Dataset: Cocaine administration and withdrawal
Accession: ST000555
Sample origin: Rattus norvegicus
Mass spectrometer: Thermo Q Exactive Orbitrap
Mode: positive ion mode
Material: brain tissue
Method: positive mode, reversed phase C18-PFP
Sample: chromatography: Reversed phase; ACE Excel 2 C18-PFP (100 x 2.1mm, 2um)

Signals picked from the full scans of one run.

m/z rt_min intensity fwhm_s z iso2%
640.6 4.44 1.5e5 2 1 -
485.0 4.45 1.8e5 2 - -
989.0 4.46 1.7e5 3 1 -
496.0 4.46 1.6e5 2 1 -
507.1 4.48 2.2e5 2 1 13
518.0 4.49 2.2e5 2 1 -
529.1 4.51 1.7e5 2 1 26
242.0 4.51 2.6e6 2 1 6
225.2 4.51 9.7e5 2 - -
256.8 4.51 2.4e5 2 1 -
256.0 4.52 1.7e5 2 - -
226.1 4.53 1.5e6 2 - -
227.1 4.53 5.3e5 2 1 -
540.0 4.53 1.9e5 2 1 -
209.2 4.53 4.4e5 2 - -
199.2 4.53 3.0e5 2 - -
551.0 4.53 1.8e5 2 - -
322.3 4.54 3.0e5 2 1 -
562.0 4.54 1.9e5 2 1 -
573.1 4.56 2.4e5 2 1 27
331.0 4.56 1.4e5 2 - -
584.1 4.57 1.9e5 3 1 28
595.1 4.58 1.9e5 2 1 -
606.1 4.59 1.7e5 2 - -
408.3 4.60 1.3e6 2 1 4
254.2 4.63 1.4e5 2 - -
523.8 4.63 1.3e5 2 1 -
223.0 4.64 2.9e5 2 1 -
532.6 4.64 1.8e5 2 - -
208.1 4.64 1.6e5 2 - -
95.9 4.64 1.4e5 2 - -
541.5 4.65 2.3e5 2 1 -
672.2 4.65 1.4e5 2 1 -
550.3 4.66 1.6e5 3 1 -
559.0 4.67 2.1e5 2 1 19
567.8 4.68 2.3e5 2 1 -
576.7 4.69 2.3e5 2 1 -
585.4 4.70 2.1e5 2 1 -
594.3 4.71 2.9e5 3 1 -
603.0 4.71 2.4e5 2 - -
604.0 4.71 1.6e5 2 - -
611.9 4.72 2.4e5 2 1 -
608.3 4.72 1.4e5 2 1 -
256.0 4.73 9.1e5 2 1 6
239.2 4.73 2.7e5 2 - -
629.5 4.73 2.1e5 2 1 -
527.6 4.73 1.9e5 2 1 -
620.7 4.73 1.9e5 2 1 -
638.3 4.74 2.0e5 2 1 28
535.0 4.74 1.8e5 2 1 16
647.2 4.75 1.7e5 3 1 28
542.2 4.75 1.4e5 3 - -
158.2 4.75 7.6e5 2 1 -
549.6 4.75 1.7e5 3 1 -
655.9 4.75 1.3e5 3 1 -
556.9 4.76 1.8e5 2 1 18
664.6 4.76 1.4e5 2 - -
396.0 4.77 2.9e5 2 1 5
564.3 4.77 1.5e5 2 1 -
228.2 4.80 1.5e5 3 - -
279.1 4.80 3.4e5 2 1 -
244.2 4.82 1.5e5 2 - -
225.3 4.88 6.2e5 2 1 -
186.2 4.90 1.9e5 3 - -
165.0 4.96 1.3e5 23 - -
209.2 4.97 5.7e5 2 1 -
179.2 4.99 8.5e5 2 - -
468.2 5.00 4.0e5 2 1 8
467.6 5.00 1.8e5 1 - -
300.1 5.05 2.9e5 2 1 -
311.3 5.07 3.2e5 3 1 -
271.2 5.07 1.5e5 2 - -
330.1 5.07 5.1e5 2 1 -
335.2 5.07 2.0e5 2 1 -
234.0 5.07 2.0e5 2 1 -
217.0 5.08 2.4e5 2 - -
306.2 5.09 5.7e6 2 1 2
289.0 5.09 1.1e6 2 1 -
334.0 5.09 1.7e5 2 - -
288.4 5.10 2.8e5 2 - -
284.1 5.10 1.3e5 2 - -
262.0 5.11 6.7e5 2 1 -
540.2 5.11 3.7e5 1 1 -
245.2 5.11 2.6e5 2 - -
342.0 5.12 1.8e5 2 1 -
283.2 5.13 1.5e5 2 - -
246.0 5.14 4.1e5 2 1 -
277.9 5.14 2.6e5 2 - -
229.2 5.14 1.9e5 2 1 -
260.0 5.16 2.2e5 2 1 -
354.2 5.16 3.8e5 2 1 -
359.3 5.16 1.5e5 2 - -
324.4 5.17 2.9e6 2 1 3
323.5 5.17 5.4e5 2 - -
647.2 5.17 2.1e5 2 1 17
346.3 5.17 2.0e5 2 1 -
332.0 5.18 1.1e6 2 1 -
337.3 5.18 4.1e5 2 1 -
320.1 5.18 1.5e5 2 1 -
235.2 5.19 1.9e5 2 - -
612.2 5.20 1.9e5 2 - -
426.2 5.20 2.9e5 2 1 -
284.0 5.24 2.1e5 2 1 -
378.2 5.26 1.8e7 2 1 3
361.1 5.26 3.6e6 2 1 3
383.3 5.26 1.1e6 2 1 4
329.9 5.26 5.8e5 2 1 -
313.1 5.26 3.0e5 2 - -
289.1 5.26 1.5e5 2 - -
360.4 5.27 2.5e5 2 - -
333.5 5.27 1.4e5 2 - -
299.2 5.27 1.3e5 2 - -
334.1 5.28 9.3e5 2 1 5
279.1 5.28 3.7e5 3 1 -
339.3 5.28 2.5e5 2 - -
272.0 5.28 1.8e5 2 - -
654.8 5.28 1.4e5 2 1 22
87.1 5.29 3.9e5 28 1 -
290.1 5.34 2.5e5 3 1 14
206.2 5.34 1.8e5 2 - -
252.2 5.34 1.9e5 2 - -
304.0 5.36 2.2e5 2 1 -
638.2 5.37 1.6e5 11 - -
533.6 5.39 1.5e5 3 1 -
450.2 5.39 2.0e7 2 1 4
433.1 5.39 4.7e6 2 1 4
455.4 5.39 2.0e6 2 1 5
492.1 5.39 1.5e5 3 1 -
318.2 5.44 1.5e5 3 - -
502.3 5.46 1.5e5 3 1 -
520.4 5.47 2.5e5 2 - -
399.4 5.47 1.6e5 2 1 -
458.3 5.47 1.4e5 3 1 -
394.2 5.48 4.2e5 2 1 -
478.3 5.48 2.2e5 2 1 -
564.1 5.48 1.8e5 2 1 -
522.3 5.49 1.6e7 2 1 6
505.2 5.49 2.8e6 2 1 5
527.5 5.49 2.0e6 2 1 6
370.1 5.50 4.2e5 2 1 -
375.4 5.50 1.4e5 2 - -
346.1 5.54 2.4e5 2 1 -
396.1 5.56 6.8e5 2 1 -
401.3 5.56 2.0e5 2 1 13
594.3 5.57 1.4e7 2 1 7
577.2 5.57 1.2e6 2 1 7
480.3 5.57 3.9e5 2 1 7
320.2 5.57 2.7e5 2 1 -
502.4 5.57 1.7e5 2 1 -
599.5 5.58 1.3e6 2 1 9
576.6 5.58 3.0e5 2 - -
372.2 5.59 3.3e5 2 1 -
296.2 5.60 1.4e5 2 - -
638.3 5.61 2.1e5 8 1 -
773.5 5.66 3.4e5 5 1 15
795.6 5.66 2.0e5 3 1 22
666.3 5.67 4.5e6 2 1 9
671.6 5.67 8.7e5 2 1 10
649.2 5.68 4.2e5 2 1 10
348.1 5.68 3.7e5 2 1 -
322.2 5.68 1.8e5 2 1 -
374.1 5.72 1.2e6 2 1 6
379.4 5.72 3.7e5 2 - -
821.6 5.73 1.4e5 3 1 -
738.4 5.76 1.6e6 2 1 11
378.4 5.76 6.8e5 2 - -
300.2 5.79 1.7e5 2 1 -
161.0 5.85 1.6e5 29 - -
608.4 5.85 1.6e5 23 - -
810.4 5.86 4.0e5 2 1 16
414.3 5.86 3.5e5 2 1 19
821.6 5.89 6.0e5 2 1 17
799.5 5.89 4.2e5 5 1 20
391.1 5.89 3.9e5 2 1 17
413.3 5.89 1.5e5 2 - -
738.6 5.90 3.8e5 2 1 -
381.4 5.90 2.4e5 3 1 12
376.1 5.91 1.2e6 2 1 -
388.0 5.91 3.4e5 2 1 10
359.2 5.91 1.5e5 2 1 -
450.3 5.96 1.4e5 2 - -
417.4 5.97 2.5e5 4 1 10
810.2 5.98 1.2e6 2 - -
454.0 5.98 2.6e5 4 1 -
784.3 5.98 1.8e5 3 1 -
806.1 5.99 2.3e7 4 1 5
395.2 5.99 1.0e7 2 1 5
811.0 5.99 6.1e6 2 1 14
411.7 5.99 1.1e6 3 1 -
185.0 5.99 3.3e5 2 - -
153.1 5.99 2.7e5 2 1 -
620.0 5.99 2.5e5 2 - -
817.4 5.99 1.9e5 3 - -
805.2 5.99 2.1e7 3 - -
623.5 5.99 6.1e6 2 - -
625.3 5.99 2.2e6 2 - -
394.6 5.99 1.8e6 2 - -
626.0 5.99 1.5e6 2 1 2
896.9 5.99 5.0e5 2 1 -
898.9 5.99 4.7e5 2 1 -
